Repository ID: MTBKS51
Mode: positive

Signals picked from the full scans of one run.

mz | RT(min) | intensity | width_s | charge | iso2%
682.592 | 17.32 | 1.0e2 | 4 | - | -
664.660 | 17.32 | 1.0e2 | 6 | - | -
408.345 | 17.32 | 9.5e1 | 22 | - | -
747.570 | 17.32 | 7.7e1 | 6 | - | -
724.629 | 17.32 | 7.5e1 | 5 | - | -
714.571 | 17.32 | 7.2e1 | 4 | - | -
420.329 | 17.32 | 7.0e1 | 5 | - | -
570.583 | 17.32 | 6.0e1 | 5 | - | -
770.627 | 17.32 | 5.4e1 | 8 | - | -
103.956 | 17.32 | 3.2e1 | 3 | - | -
405.313 | 17.33 | 1.4e2 | 39 | - | -
443.329 | 17.33 | 1.3e2 | 30 | 1 | -
616.563 | 17.33 | 1.2e2 | 5 | - | -
567.552 | 17.33 | 1.0e2 | 6 | - | -
478.421 | 17.33 | 9.7e1 | 3 | - | -
697.583 | 17.33 | 9.1e1 | 5 | - | -
610.176 | 17.33 | 7.3e1 | 8 | - | -
555.556 | 17.33 | 5.6e1 | 7 | - | -
800.653 | 17.33 | 4.1e1 | 3 | - | -
489.335 | 17.33 | 1.2e2 | 5 | - | -
568.469 | 17.33 | 1.1e2 | 10 | - | -
526.526 | 17.33 | 9.7e1 | 6 | - | -
651.536 | 17.33 | 9.3e1 | 5 | - | -
533.372 | 17.33 | 8.0e1 | 3 | - | -
354.281 | 17.33 | 5.9e1 | 12 | - | -
790.584 | 17.33 | 5.9e1 | 4 | - | -
670.571 | 17.34 | 1.4e2 | 11 | - | -
565.531 | 17.34 | 1.4e2 | 3 | - | -
668.570 | 17.34 | 1.0e2 | 4 | - | -
448.369 | 17.34 | 7.5e1 | 7 | - | -
546.481 | 17.35 | 1.4e2 | 16 | - | -
633.570 | 17.35 | 1.2e2 | 7 | - | -
669.558 | 17.35 | 1.1e2 | 7 | - | -
595.486 | 17.35 | 1.0e2 | 4 | - | -
273.166 | 17.35 | 1.0e2 | 4 | - | -
469.431 | 17.35 | 9.4e1 | 10 | - | -
502.401 | 17.35 | 9.0e1 | 7 | - | -
666.675 | 17.35 | 7.7e1 | 7 | - | -
650.531 | 17.35 | 7.6e1 | 4 | - | -
651.660 | 17.35 | 6.1e1 | 5 | - | -
788.590 | 17.35 | 5.7e1 | 2 | - | -
660.623 | 17.36 | 1.2e2 | 8 | - | -
379.300 | 17.36 | 1.1e2 | 30 | - | -
500.392 | 17.36 | 7.4e1 | 9 | - | -
719.548 | 17.36 | 7.0e1 | 6 | - | -
665.459 | 17.36 | 6.6e1 | 4 | - | -
355.280 | 17.36 | 4.0e1 | 5 | - | -
643.546 | 17.37 | 1.3e2 | 8 | - | -
712.598 | 17.37 | 1.2e2 | 5 | - | -
680.487 | 17.37 | 1.2e2 | 5 | - | -
683.562 | 17.37 | 9.8e1 | 6 | - | -
394.336 | 17.37 | 8.3e1 | 16 | - | -
685.433 | 17.37 | 8.1e1 | 7 | - | -
744.570 | 17.37 | 6.7e1 | 6 | - | -
581.563 | 17.38 | 1.1e2 | 6 | - | -
747.546 | 17.38 | 1.1e2 | 5 | 1 | -
637.532 | 17.38 | 9.5e1 | 6 | - | -
680.474 | 17.38 | 9.2e1 | 6 | - | -
664.463 | 17.39 | 1.4e2 | 8 | - | -
569.459 | 17.39 | 1.2e2 | 5 | - | -
662.641 | 17.39 | 1.2e2 | 6 | - | -
731.505 | 17.39 | 1.1e2 | 4 | - | -
671.567 | 17.39 | 1.1e2 | 5 | - | -
726.627 | 17.39 | 1.0e2 | 13 | - | -
409.349 | 17.39 | 8.4e1 | 7 | - | -
721.560 | 17.39 | 7.7e1 | 4 | - | -
610.185 | 17.39 | 7.6e1 | 11 | - | -
953.687 | 17.39 | 6.5e1 | 6 | - | -
402.290 | 17.39 | 5.8e1 | 5 | - | -
501.407 | 17.39 | 1.5e2 | 7 | - | -
610.606 | 17.39 | 1.4e2 | 4 | - | -
481.425 | 17.39 | 1.3e2 | 2 | - | -
639.528 | 17.39 | 1.1e2 | 4 | - | -
476.393 | 17.39 | 1.1e2 | 5 | - | -
728.615 | 17.39 | 9.8e1 | 3 | - | -
948.723 | 17.39 | 7.7e1 | 6 | - | -
426.379 | 17.39 | 5.1e1 | 4 | - | -
648.618 | 17.40 | 1.5e2 | 3 | - | -
574.515 | 17.40 | 1.4e2 | 3 | - | -
638.630 | 17.40 | 1.2e2 | 4 | - | -
752.522 | 17.40 | 9.3e1 | 5 | - | -
593.468 | 17.40 | 8.8e1 | 5 | - | -
724.609 | 17.40 | 7.9e1 | 4 | - | -
612.162 | 17.40 | 6.6e1 | 5 | - | -
367.311 | 17.40 | 5.9e1 | 15 | - | -
949.740 | 17.40 | 5.5e1 | 5 | - | -
639.650 | 17.40 | 5.1e1 | 5 | - | -
377.302 | 17.40 | 5.0e1 | 5 | - | -
568.565 | 17.41 | 1.5e2 | 10 | - | -
624.635 | 17.41 | 1.1e2 | 4 | - | -
462.383 | 17.41 | 1.0e2 | 19 | - | -
516.420 | 17.41 | 9.6e1 | 4 | - | -
711.589 | 17.41 | 8.4e1 | 4 | - | -
740.623 | 17.41 | 8.3e1 | 5 | - | -
725.609 | 17.41 | 7.4e1 | 17 | - | -
718.692 | 17.41 | 6.5e1 | 14 | - | -
665.669 | 17.41 | 5.8e1 | 7 | - | -
584.490 | 17.42 | 1.5e2 | 6 | - | -
554.550 | 17.42 | 1.4e2 | 18 | - | -
629.527 | 17.42 | 1.3e2 | 13 | - | -
